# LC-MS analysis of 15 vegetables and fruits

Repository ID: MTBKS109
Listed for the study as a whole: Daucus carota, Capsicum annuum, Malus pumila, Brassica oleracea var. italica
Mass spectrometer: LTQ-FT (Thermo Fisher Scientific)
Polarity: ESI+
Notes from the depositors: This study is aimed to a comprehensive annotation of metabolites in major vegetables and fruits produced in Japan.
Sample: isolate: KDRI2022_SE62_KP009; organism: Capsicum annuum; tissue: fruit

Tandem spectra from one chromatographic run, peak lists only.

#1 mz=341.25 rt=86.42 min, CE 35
m/z 325.20 | abundance 100; m/z 307.12 | abundance 7; m/z 301.15 | abundance 4; m/z 247.16 | abundance 3; m/z 136.88 | abundance 2
m/z 122.93 | abundance 2; m/z 108.90 | abundance 3

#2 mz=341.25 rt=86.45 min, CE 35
m/z 325.21 | abundance 100; m/z 307.20 | abundance 7; m/z 247.13 | abundance 3

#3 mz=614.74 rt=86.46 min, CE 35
m/z 597.28 | abundance 48; m/z 596.22 | abundance 100; m/z 579.15 | abundance 18; m/z 578.46 | abundance 24; m/z 573.04 | abundance 20
m/z 569.34 | abundance 21; m/z 568.36 | abundance 34; m/z 556.48 | abundance 23; m/z 479.19 | abundance 14; m/z 448.25 | abundance 19
m/z 409.39 | abundance 15; m/z 307.23 | abundance 19; m/z 271.89 | abundance 18; m/z 205.90 | abundance 16

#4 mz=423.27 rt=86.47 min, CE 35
m/z 405.24 | abundance 100; m/z 387.38 | abundance 48; m/z 369.34 | abundance 22; m/z 363.34 | abundance 8; m/z 359.22 | abundance 9
m/z 345.20 | abundance 9; m/z 279.19 | abundance 24; m/z 277.24 | abundance 8; m/z 261.16 | abundance 38; m/z 259.23 | abundance 14
m/z 241.26 | abundance 12; m/z 215.37 | abundance 8; m/z 177.10 | abundance 9; m/z 161.08 | abundance 12

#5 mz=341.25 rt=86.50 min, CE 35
m/z 325.22 | abundance 100; m/z 307.20 | abundance 6; m/z 247.35 | abundance 3; m/z 175.07 | abundance 2

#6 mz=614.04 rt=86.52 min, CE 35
m/z 596.44 | abundance 32; m/z 595.58 | abundance 100; m/z 584.29 | abundance 27; m/z 572.28 | abundance 38; m/z 568.01 | abundance 24
m/z 561.24 | abundance 32; m/z 539.56 | abundance 42; m/z 498.39 | abundance 29; m/z 493.26 | abundance 28; m/z 418.34 | abundance 29
m/z 349.09 | abundance 27; m/z 341.39 | abundance 29; m/z 307.32 | abundance 48; m/z 279.26 | abundance 34

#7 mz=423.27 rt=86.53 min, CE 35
m/z 405.33 | abundance 100; m/z 387.32 | abundance 33; m/z 377.40 | abundance 18; m/z 369.32 | abundance 25; m/z 359.19 | abundance 9
m/z 357.26 | abundance 10; m/z 353.23 | abundance 12; m/z 325.20 | abundance 9; m/z 287.15 | abundance 11; m/z 279.12 | abundance 22
m/z 261.29 | abundance 42; m/z 259.20 | abundance 18; m/z 243.19 | abundance 14; m/z 175.22 | abundance 9

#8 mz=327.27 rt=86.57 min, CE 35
m/z 311.22 | abundance 4; m/z 310.20 | abundance 100; m/z 300.11 | abundance 3; m/z 292.22 | abundance 4; m/z 282.27 | abundance 7
m/z 281.63 | abundance 3; m/z 250.12 | abundance 10; m/z 228.11 | abundance 5; m/z 214.16 | abundance 8; m/z 184.22 | abundance 3
m/z 143.04 | abundance 3; m/z 129.88 | abundance 4; m/z 128.75 | abundance 3; m/z 110.99 | abundance 4

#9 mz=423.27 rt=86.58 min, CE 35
m/z 405.37 | abundance 100; m/z 404.62 | abundance 20; m/z 387.40 | abundance 59; m/z 377.18 | abundance 12; m/z 369.31 | abundance 22
m/z 357.34 | abundance 23; m/z 353.25 | abundance 16; m/z 351.31 | abundance 13; m/z 279.26 | abundance 55; m/z 261.16 | abundance 64
m/z 259.24 | abundance 27; m/z 243.30 | abundance 11; m/z 240.86 | abundance 13; m/z 160.96 | abundance 13

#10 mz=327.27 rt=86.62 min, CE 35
m/z 311.23 | abundance 4; m/z 310.19 | abundance 100; m/z 292.19 | abundance 7; m/z 282.27 | abundance 11; m/z 268.28 | abundance 3
m/z 250.22 | abundance 10; m/z 249.17 | abundance 3; m/z 240.39 | abundance 3; m/z 228.14 | abundance 5; m/z 214.02 | abundance 4
m/z 213.14 | abundance 4; m/z 200.09 | abundance 3; m/z 142.94 | abundance 4; m/z 128.71 | abundance 4

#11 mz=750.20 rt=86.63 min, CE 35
m/z 732.53 | abundance 48; m/z 731.41 | abundance 100; m/z 717.43 | abundance 40; m/z 703.54 | abundance 30; m/z 687.63 | abundance 37
m/z 663.24 | abundance 34; m/z 607.56 | abundance 46; m/z 591.49 | abundance 39; m/z 589.64 | abundance 28; m/z 569.61 | abundance 31
m/z 500.26 | abundance 29; m/z 454.08 | abundance 29; m/z 439.33 | abundance 35; m/z 363.49 | abundance 25

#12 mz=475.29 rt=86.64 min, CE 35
m/z 458.21 | abundance 2; m/z 457.41 | abundance 8; m/z 433.50 | abundance 2; m/z 426.57 | abundance 2; m/z 419.23 | abundance 100
m/z 392.75 | abundance 2; m/z 387.18 | abundance 5; m/z 363.09 | abundance 47; m/z 355.05 | abundance 3; m/z 347.48 | abundance 2
m/z 339.27 | abundance 3; m/z 224.99 | abundance 3; m/z 209.06 | abundance 3; m/z 163.02 | abundance 2

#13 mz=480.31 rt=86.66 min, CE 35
m/z 463.25 | abundance 2; m/z 462.18 | abundance 100; m/z 452.40 | abundance 2; m/z 450.19 | abundance 3; m/z 449.43 | abundance 2
m/z 419.42 | abundance 3; m/z 399.14 | abundance 2; m/z 375.06 | abundance 2; m/z 339.32 | abundance 83; m/z 318.16 | abundance 2
m/z 308.32 | abundance 3; m/z 264.99 | abundance 3

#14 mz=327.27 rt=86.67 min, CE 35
m/z 310.16 | abundance 100; m/z 299.91 | abundance 3; m/z 292.17 | abundance 3; m/z 282.18 | abundance 8; m/z 268.25 | abundance 3
m/z 250.21 | abundance 7; m/z 228.19 | abundance 4; m/z 226.96 | abundance 3; m/z 214.07 | abundance 6; m/z 155.97 | abundance 3
m/z 142.95 | abundance 5; m/z 140.92 | abundance 3; m/z 129.92 | abundance 3; m/z 128.85 | abundance 3

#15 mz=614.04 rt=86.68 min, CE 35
m/z 596.58 | abundance 88; m/z 595.54 | abundance 100; m/z 572.57 | abundance 52; m/z 559.72 | abundance 39; m/z 533.16 | abundance 38
m/z 524.41 | abundance 45; m/z 511.32 | abundance 54; m/z 501.49 | abundance 39; m/z 440.38 | abundance 57; m/z 426.16 | abundance 52
m/z 423.53 | abundance 43; m/z 399.34 | abundance 49; m/z 349.52 | abundance 37; m/z 307.18 | abundance 77

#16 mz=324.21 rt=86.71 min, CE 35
m/z 268.13 | abundance 100; m/z 212.06 | abundance 3

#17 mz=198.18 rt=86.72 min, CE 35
m/z 179.98 | abundance 35; m/z 128.04 | abundance 30; m/z 120.96 | abundance 44; m/z 113.96 | abundance 22; m/z 110.95 | abundance 35
m/z 106.97 | abundance 43; m/z 99.84 | abundance 45; m/z 96.86 | abundance 100; m/z 94.88 | abundance 38; m/z 92.97 | abundance 53
m/z 85.88 | abundance 24; m/z 82.87 | abundance 79; m/z 80.94 | abundance 43; m/z 68.92 | abundance 39

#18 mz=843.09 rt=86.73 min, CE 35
m/z 830.98 | abundance 45; m/z 824.39 | abundance 26; m/z 810.30 | abundance 62; m/z 809.42 | abundance 96; m/z 795.99 | abundance 100
m/z 767.16 | abundance 50; m/z 761.67 | abundance 28; m/z 676.68 | abundance 52; m/z 600.42 | abundance 30; m/z 451.33 | abundance 41
m/z 449.14 | abundance 31; m/z 407.17 | abundance 22; m/z 406.27 | abundance 30; m/z 264.93 | abundance 26

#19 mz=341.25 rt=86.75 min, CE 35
m/z 323.16 | abundance 100; m/z 305.28 | abundance 4; m/z 299.24 | abundance 3; m/z 247.13 | abundance 8; m/z 245.17 | abundance 3
m/z 187.09 | abundance 2; m/z 173.02 | abundance 4; m/z 149.09 | abundance 3; m/z 134.96 | abundance 5; m/z 120.99 | abundance 6
m/z 109.03 | abundance 2

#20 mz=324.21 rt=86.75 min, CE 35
m/z 268.14 | abundance 100; m/z 212.07 | abundance 3

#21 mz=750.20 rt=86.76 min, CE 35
m/z 732.28 | abundance 94; m/z 731.49 | abundance 49; m/z 719.85 | abundance 87; m/z 701.05 | abundance 91; m/z 699.22 | abundance 56
m/z 697.10 | abundance 89; m/z 661.50 | abundance 56; m/z 618.75 | abundance 52; m/z 535.58 | abundance 82; m/z 519.46 | abundance 50
m/z 515.38 | abundance 51; m/z 481.38 | abundance 100; m/z 431.44 | abundance 59; m/z 294.37 | abundance 55

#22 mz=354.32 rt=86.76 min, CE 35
m/z 337.25 | abundance 2; m/z 336.23 | abundance 33; m/z 331.08 | abundance 49; m/z 313.27 | abundance 100; m/z 312.63 | abundance 12
m/z 295.18 | abundance 6; m/z 278.72 | abundance 4; m/z 128.95 | abundance 3; m/z 110.89 | abundance 2

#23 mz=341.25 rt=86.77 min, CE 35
m/z 324.24 | abundance 100; m/z 323.28 | abundance 11; m/z 306.31 | abundance 2; m/z 300.93 | abundance 2; m/z 300.27 | abundance 4
m/z 296.28 | abundance 2; m/z 248.24 | abundance 5; m/z 136.03 | abundance 4; m/z 134.92 | abundance 2; m/z 122.02 | abundance 3
m/z 120.95 | abundance 3; m/z 106.93 | abundance 3

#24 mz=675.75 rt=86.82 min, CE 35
m/z 675.62 | abundance 26; m/z 657.44 | abundance 100; m/z 639.31 | abundance 48; m/z 629.39 | abundance 36; m/z 621.22 | abundance 49
m/z 611.31 | abundance 48; m/z 571.48 | abundance 35; m/z 561.41 | abundance 40; m/z 548.52 | abundance 23; m/z 517.47 | abundance 42
m/z 512.57 | abundance 30; m/z 503.65 | abundance 27; m/z 403.21 | abundance 19; m/z 352.79 | abundance 33

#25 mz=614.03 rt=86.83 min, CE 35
m/z 597.09 | abundance 26; m/z 596.20 | abundance 100; m/z 595.41 | abundance 68; m/z 578.11 | abundance 22; m/z 572.15 | abundance 45
m/z 569.68 | abundance 24; m/z 538.89 | abundance 25; m/z 525.47 | abundance 33; m/z 425.37 | abundance 26; m/z 396.87 | abundance 25
m/z 358.02 | abundance 33; m/z 349.35 | abundance 22; m/z 307.11 | abundance 72; m/z 264.74 | abundance 25

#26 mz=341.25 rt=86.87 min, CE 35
m/z 323.24 | abundance 100; m/z 305.29 | abundance 3; m/z 299.22 | abundance 3; m/z 259.15 | abundance 2; m/z 247.18 | abundance 8
m/z 245.12 | abundance 2; m/z 187.06 | abundance 2; m/z 173.00 | abundance 4; m/z 149.06 | abundance 2; m/z 134.96 | abundance 7
m/z 121.01 | abundance 6

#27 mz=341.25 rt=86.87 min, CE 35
m/z 325.18 | abundance 100; m/z 307.31 | abundance 9; m/z 249.23 | abundance 4; m/z 247.20 | abundance 4; m/z 221.11 | abundance 2
m/z 108.92 | abundance 3

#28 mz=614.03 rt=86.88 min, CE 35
m/z 596.33 | abundance 25; m/z 595.40 | abundance 100; m/z 578.63 | abundance 46; m/z 572.12 | abundance 29; m/z 567.88 | abundance 39
m/z 553.08 | abundance 34; m/z 509.37 | abundance 19; m/z 429.20 | abundance 38; m/z 352.49 | abundance 19; m/z 349.14 | abundance 19
m/z 306.83 | abundance 17; m/z 293.10 | abundance 16; m/z 210.98 | abundance 16; m/z 205.00 | abundance 16

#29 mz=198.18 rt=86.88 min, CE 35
m/z 180.14 | abundance 52; m/z 127.97 | abundance 34; m/z 120.90 | abundance 43; m/z 113.97 | abundance 44; m/z 110.94 | abundance 47
m/z 106.97 | abundance 60; m/z 99.94 | abundance 47; m/z 96.88 | abundance 93; m/z 94.91 | abundance 63; m/z 92.87 | abundance 45
m/z 85.91 | abundance 31; m/z 82.92 | abundance 100; m/z 80.92 | abundance 62; m/z 68.85 | abundance 57

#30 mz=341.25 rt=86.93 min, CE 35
m/z 325.26 | abundance 100; m/z 307.31 | abundance 6; m/z 301.21 | abundance 3; m/z 249.11 | abundance 2; m/z 247.30 | abundance 5
m/z 189.14 | abundance 2; m/z 123.02 | abundance 3

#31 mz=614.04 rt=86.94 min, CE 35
m/z 596.50 | abundance 96; m/z 595.66 | abundance 100; m/z 595.02 | abundance 28; m/z 577.17 | abundance 64; m/z 570.59 | abundance 21
m/z 567.66 | abundance 45; m/z 554.42 | abundance 25; m/z 530.75 | abundance 28; m/z 478.86 | abundance 21; m/z 427.48 | abundance 22
m/z 378.04 | abundance 20; m/z 323.22 | abundance 21; m/z 314.56 | abundance 32; m/z 305.33 | abundance 21

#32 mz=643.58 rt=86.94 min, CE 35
m/z 643.79 | abundance 22; m/z 625.28 | abundance 100; m/z 607.23 | abundance 39; m/z 600.63 | abundance 25; m/z 581.40 | abundance 22
m/z 576.41 | abundance 26; m/z 569.76 | abundance 27; m/z 555.55 | abundance 32; m/z 553.31 | abundance 23; m/z 336.41 | abundance 79
m/z 335.29 | abundance 97; m/z 333.41 | abundance 24; m/z 332.47 | abundance 22; m/z 293.27 | abundance 24

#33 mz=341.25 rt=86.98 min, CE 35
m/z 325.14 | abundance 100; m/z 307.27 | abundance 7; m/z 301.05 | abundance 3; m/z 248.95 | abundance 2; m/z 247.32 | abundance 3
m/z 175.13 | abundance 2; m/z 122.91 | abundance 3; m/z 108.96 | abundance 3

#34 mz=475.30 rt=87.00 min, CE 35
m/z 475.63 | abundance 4; m/z 459.33 | abundance 2; m/z 457.29 | abundance 26; m/z 439.39 | abundance 3; m/z 429.30 | abundance 2
m/z 419.15 | abundance 100; m/z 417.42 | abundance 4; m/z 412.09 | abundance 3; m/z 401.17 | abundance 3; m/z 365.34 | abundance 3
m/z 363.21 | abundance 47; m/z 333.28 | abundance 4; m/z 197.03 | abundance 3; m/z 191.17 | abundance 3

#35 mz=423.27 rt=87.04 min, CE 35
m/z 406.27 | abundance 21; m/z 405.24 | abundance 100; m/z 388.39 | abundance 28; m/z 387.16 | abundance 45; m/z 369.30 | abundance 37
m/z 357.38 | abundance 30; m/z 351.44 | abundance 12; m/z 333.32 | abundance 13; m/z 279.16 | abundance 40; m/z 261.25 | abundance 54
m/z 259.22 | abundance 39; m/z 243.35 | abundance 17; m/z 241.06 | abundance 15; m/z 146.97 | abundance 13

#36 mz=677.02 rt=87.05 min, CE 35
m/z 659.52 | abundance 50; m/z 658.78 | abundance 100; m/z 641.15 | abundance 56; m/z 633.02 | abundance 21; m/z 619.40 | abundance 29
m/z 609.22 | abundance 41; m/z 595.73 | abundance 26; m/z 538.17 | abundance 27; m/z 486.20 | abundance 27; m/z 484.38 | abundance 24
m/z 473.24 | abundance 18; m/z 435.27 | abundance 18; m/z 325.93 | abundance 19; m/z 223.00 | abundance 18

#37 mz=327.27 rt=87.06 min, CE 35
m/z 310.16 | abundance 100; m/z 300.10 | abundance 3; m/z 297.18 | abundance 2; m/z 292.34 | abundance 5; m/z 282.28 | abundance 8
m/z 250.14 | abundance 5; m/z 249.13 | abundance 2; m/z 228.10 | abundance 6; m/z 227.07 | abundance 2; m/z 214.06 | abundance 5
m/z 212.86 | abundance 3; m/z 129.90 | abundance 2; m/z 128.97 | abundance 2; m/z 96.95 | abundance 3

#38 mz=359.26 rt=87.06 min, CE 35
m/z 344.13 | abundance 3; m/z 342.15 | abundance 7; m/z 341.19 | abundance 100; m/z 323.20 | abundance 9; m/z 265.29 | abundance 12
m/z 251.17 | abundance 18; m/z 247.26 | abundance 6; m/z 196.90 | abundance 2; m/z 144.88 | abundance 4

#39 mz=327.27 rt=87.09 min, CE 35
m/z 311.06 | abundance 2; m/z 310.20 | abundance 100; m/z 300.25 | abundance 3; m/z 297.21 | abundance 2; m/z 292.22 | abundance 3
m/z 282.26 | abundance 9; m/z 250.24 | abundance 9; m/z 228.04 | abundance 4; m/z 214.14 | abundance 4; m/z 184.07 | abundance 3
m/z 156.06 | abundance 2; m/z 142.94 | abundance 3; m/z 128.97 | abundance 4; m/z 110.92 | abundance 2

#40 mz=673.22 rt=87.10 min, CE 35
m/z 655.84 | abundance 52; m/z 654.90 | abundance 100; m/z 644.68 | abundance 60; m/z 574.85 | abundance 39; m/z 543.26 | abundance 35
m/z 524.04 | abundance 40; m/z 509.57 | abundance 27; m/z 508.44 | abundance 38; m/z 493.28 | abundance 39; m/z 427.37 | abundance 55
m/z 409.19 | abundance 29; m/z 375.05 | abundance 42; m/z 371.20 | abundance 31; m/z 210.32 | abundance 28

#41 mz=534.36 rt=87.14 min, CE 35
m/z 534.68 | abundance 38; m/z 517.48 | abundance 46; m/z 516.41 | abundance 100; m/z 514.63 | abundance 23; m/z 504.63 | abundance 26
m/z 502.81 | abundance 24; m/z 498.54 | abundance 19; m/z 488.09 | abundance 21; m/z 474.22 | abundance 39; m/z 427.23 | abundance 26
m/z 361.10 | abundance 25; m/z 355.17 | abundance 81; m/z 282.29 | abundance 49; m/z 177.24 | abundance 35

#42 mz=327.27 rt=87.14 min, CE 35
m/z 310.18 | abundance 100; m/z 300.10 | abundance 3; m/z 292.20 | abundance 5; m/z 282.31 | abundance 8; m/z 250.20 | abundance 6
m/z 242.09 | abundance 2; m/z 240.10 | abundance 2; m/z 231.86 | abundance 3; m/z 228.04 | abundance 4; m/z 214.19 | abundance 4
m/z 213.37 | abundance 2; m/z 142.76 | abundance 3; m/z 129.96 | abundance 3

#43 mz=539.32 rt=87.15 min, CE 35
m/z 521.26 | abundance 77; m/z 515.65 | abundance 28; m/z 503.62 | abundance 15; m/z 495.62 | abundance 10; m/z 481.35 | abundance 16
m/z 479.22 | abundance 46; m/z 465.40 | abundance 38; m/z 456.47 | abundance 13; m/z 442.60 | abundance 18; m/z 377.28 | abundance 100
m/z 295.36 | abundance 14; m/z 283.00 | abundance 10; m/z 282.29 | abundance 23; m/z 185.00 | abundance 35

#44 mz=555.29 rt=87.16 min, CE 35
m/z 537.30 | abundance 100; m/z 536.58 | abundance 56; m/z 523.09 | abundance 23; m/z 514.00 | abundance 27; m/z 509.13 | abundance 50
m/z 467.28 | abundance 37; m/z 464.88 | abundance 41; m/z 407.35 | abundance 28; m/z 399.34 | abundance 20; m/z 364.06 | abundance 25
m/z 340.83 | abundance 19; m/z 327.51 | abundance 23; m/z 295.05 | abundance 36; m/z 225.25 | abundance 21

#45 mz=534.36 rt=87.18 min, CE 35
m/z 517.06 | abundance 45; m/z 516.33 | abundance 100; m/z 503.41 | abundance 20; m/z 489.30 | abundance 21; m/z 485.07 | abundance 17
m/z 471.22 | abundance 21; m/z 421.98 | abundance 17; m/z 421.37 | abundance 15; m/z 395.33 | abundance 16; m/z 361.18 | abundance 18
m/z 355.13 | abundance 92; m/z 309.08 | abundance 19; m/z 283.99 | abundance 22; m/z 263.10 | abundance 22

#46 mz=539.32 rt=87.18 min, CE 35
m/z 522.46 | abundance 30; m/z 521.35 | abundance 100; m/z 520.60 | abundance 29; m/z 507.54 | abundance 14; m/z 483.47 | abundance 23
m/z 479.54 | abundance 15; m/z 407.07 | abundance 21; m/z 377.35 | abundance 26; m/z 363.41 | abundance 19; m/z 335.41 | abundance 14
m/z 282.59 | abundance 16; m/z 259.23 | abundance 22; m/z 202.75 | abundance 17; m/z 184.90 | abundance 14

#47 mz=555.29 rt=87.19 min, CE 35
m/z 537.37 | abundance 100; m/z 536.36 | abundance 37; m/z 519.40 | abundance 31; m/z 509.93 | abundance 31; m/z 497.14 | abundance 18
m/z 495.88 | abundance 30; m/z 493.31 | abundance 17; m/z 480.98 | abundance 13; m/z 420.33 | abundance 16; m/z 395.26 | abundance 20
m/z 393.41 | abundance 22; m/z 380.59 | abundance 16; m/z 301.30 | abundance 18; m/z 273.14 | abundance 15

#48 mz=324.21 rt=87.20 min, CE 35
m/z 268.10 | abundance 100; m/z 212.00 | abundance 3

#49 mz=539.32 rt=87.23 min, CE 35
m/z 521.48 | abundance 66; m/z 520.73 | abundance 55; m/z 483.34 | abundance 19; m/z 467.28 | abundance 16; m/z 447.28 | abundance 22
m/z 415.00 | abundance 25; m/z 409.31 | abundance 29; m/z 379.27 | abundance 15; m/z 378.48 | abundance 23; m/z 377.25 | abundance 100
m/z 336.24 | abundance 20; m/z 282.19 | abundance 21; m/z 258.97 | abundance 44; m/z 184.98 | abundance 39

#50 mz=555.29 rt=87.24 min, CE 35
m/z 538.10 | abundance 46; m/z 537.19 | abundance 100; m/z 536.31 | abundance 51; m/z 508.69 | abundance 38; m/z 496.29 | abundance 29
m/z 495.36 | abundance 84; m/z 491.24 | abundance 27; m/z 476.96 | abundance 23; m/z 469.60 | abundance 27; m/z 467.26 | abundance 30
m/z 440.52 | abundance 37; m/z 419.39 | abundance 23; m/z 380.16 | abundance 28; m/z 337.11 | abundance 41

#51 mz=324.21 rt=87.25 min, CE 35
m/z 268.11 | abundance 100; m/z 212.04 | abundance 3

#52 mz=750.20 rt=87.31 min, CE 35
m/z 731.74 | abundance 61; m/z 717.12 | abundance 56; m/z 711.29 | abundance 90; m/z 706.16 | abundance 65; m/z 696.01 | abundance 100
m/z 689.37 | abundance 75; m/z 686.38 | abundance 54; m/z 611.20 | abundance 57; m/z 603.26 | abundance 61; m/z 461.48 | abundance 63
m/z 433.15 | abundance 75; m/z 403.25 | abundance 91; m/z 398.63 | abundance 89; m/z 311.25 | abundance 76

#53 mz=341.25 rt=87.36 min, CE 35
m/z 325.20 | abundance 100; m/z 307.25 | abundance 5; m/z 301.18 | abundance 5; m/z 255.13 | abundance 2; m/z 247.16 | abundance 4
m/z 122.99 | abundance 3; m/z 108.98 | abundance 4

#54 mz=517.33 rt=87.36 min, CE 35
m/z 503.30 | abundance 15; m/z 499.20 | abundance 100; m/z 489.21 | abundance 15; m/z 481.27 | abundance 16; m/z 473.46 | abundance 22
m/z 470.87 | abundance 25; m/z 427.29 | abundance 21; m/z 410.33 | abundance 35; m/z 403.33 | abundance 28; m/z 367.41 | abundance 31
m/z 269.43 | abundance 15; m/z 254.98 | abundance 13; m/z 253.01 | abundance 83; m/z 206.93 | abundance 14

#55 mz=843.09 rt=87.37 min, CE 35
m/z 824.25 | abundance 54; m/z 782.39 | abundance 70; m/z 684.34 | abundance 35; m/z 623.21 | abundance 44; m/z 557.78 | abundance 35
m/z 539.41 | abundance 58; m/z 501.28 | abundance 42; m/z 481.29 | abundance 40; m/z 461.41 | abundance 34; m/z 407.94 | abundance 34
m/z 398.17 | abundance 57; m/z 375.18 | abundance 100; m/z 350.93 | abundance 54; m/z 310.79 | abundance 34

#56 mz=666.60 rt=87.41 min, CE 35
m/z 649.16 | abundance 100; m/z 648.13 | abundance 24; m/z 630.76 | abundance 39; m/z 624.99 | abundance 19; m/z 610.64 | abundance 20
m/z 606.22 | abundance 29; m/z 601.22 | abundance 16; m/z 580.38 | abundance 15; m/z 554.21 | abundance 17; m/z 553.42 | abundance 34
m/z 547.31 | abundance 28; m/z 460.48 | abundance 16; m/z 444.14 | abundance 16; m/z 287.21 | abundance 57

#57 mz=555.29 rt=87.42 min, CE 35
m/z 555.35 | abundance 15; m/z 539.12 | abundance 49; m/z 538.12 | abundance 100; m/z 535.24 | abundance 11; m/z 511.44 | abundance 17
m/z 509.27 | abundance 12; m/z 507.35 | abundance 19; m/z 489.12 | abundance 18; m/z 482.28 | abundance 18; m/z 474.20 | abundance 28
m/z 451.25 | abundance 18; m/z 434.94 | abundance 30; m/z 347.23 | abundance 11; m/z 256.10 | abundance 11

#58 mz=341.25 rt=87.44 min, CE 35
m/z 325.19 | abundance 100; m/z 307.30 | abundance 7; m/z 301.30 | abundance 2; m/z 297.19 | abundance 3; m/z 247.12 | abundance 3
m/z 211.10 | abundance 2; m/z 137.01 | abundance 3; m/z 122.96 | abundance 2; m/z 108.86 | abundance 4

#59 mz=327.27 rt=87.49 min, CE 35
m/z 310.18 | abundance 100; m/z 300.19 | abundance 3; m/z 297.15 | abundance 3; m/z 282.17 | abundance 9; m/z 268.18 | abundance 2
m/z 250.14 | abundance 5; m/z 249.20 | abundance 3; m/z 228.14 | abundance 5; m/z 214.15 | abundance 5; m/z 156.05 | abundance 3
m/z 144.01 | abundance 3; m/z 143.03 | abundance 2; m/z 129.87 | abundance 2; m/z 122.91 | abundance 2

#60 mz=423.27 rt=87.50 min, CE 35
m/z 406.27 | abundance 20; m/z 405.18 | abundance 100; m/z 387.32 | abundance 30; m/z 377.17 | abundance 12; m/z 375.28 | abundance 9
m/z 369.32 | abundance 46; m/z 357.37 | abundance 68; m/z 351.28 | abundance 17; m/z 341.05 | abundance 10; m/z 339.41 | abundance 20
m/z 277.15 | abundance 19; m/z 261.27 | abundance 26; m/z 259.21 | abundance 25; m/z 160.97 | abundance 11
